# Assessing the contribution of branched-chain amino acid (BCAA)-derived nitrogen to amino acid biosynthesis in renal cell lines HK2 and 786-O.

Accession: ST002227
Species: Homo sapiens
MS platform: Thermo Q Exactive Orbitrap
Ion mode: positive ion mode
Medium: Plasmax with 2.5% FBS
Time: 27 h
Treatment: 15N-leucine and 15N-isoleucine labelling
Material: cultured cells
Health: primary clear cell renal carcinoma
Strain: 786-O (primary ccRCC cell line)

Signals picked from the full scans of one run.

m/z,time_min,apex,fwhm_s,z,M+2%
218.109,7.57,7.6e4,15,-,-
241.154,7.59,1.0e6,130,-,-
98.984,7.59,6.6e5,8,-,-
270.957,7.59,1.9e5,14,-,-
496.419,7.59,1.6e5,119,-,-
155.117,7.59,1.2e5,15,-,-
101.107,7.59,1.1e5,8,-,-
155.128,7.59,8.3e4,17,-,-
330.007,7.61,8.5e5,127,-,-
313.175,7.61,3.5e5,119,-,-
204.086,7.61,2.3e5,13,-,-
306.180,7.61,1.9e5,53,-,-
165.113,7.61,1.6e5,10,-,-
139.050,7.61,1.5e5,14,-,-
198.112,7.61,1.3e5,92,-,-
540.445,7.61,1.2e5,53,-,-
172.132,7.61,1.2e5,82,-,-
366.131,7.61,9.4e4,14,-,-
174.033,7.61,8.5e4,17,-,-
116.106,7.61,7.6e4,8,-,-
408.367,7.63,1.9e5,91,-,-
336.309,7.63,1.4e5,91,-,-
144.101,7.65,6.4e5,27,-,-
262.143,7.65,2.1e5,100,-,-
200.200,7.65,1.4e5,9,-,-
439.381,7.65,1.1e5,12,-,-
168.122,7.65,8.7e4,85,-,-
162.091,7.67,4.2e5,9,-,-
342.201,7.67,3.5e5,30,-,-
316.283,7.67,2.4e5,125,-,-
198.185,7.67,2.2e5,108,-,-
292.034,7.67,1.2e5,27,-,-
684.200,7.67,7.8e4,77,-,-
118.086,7.70,9.2e5,5,-,-
288.252,7.70,8.4e5,133,-,-
204.123,7.70,3.0e5,5,-,-
304.299,7.70,1.9e5,15,-,-
327.157,7.70,1.6e5,6,-,-
614.481,7.70,1.3e5,57,-,-
116.074,7.70,1.2e5,19,-,-
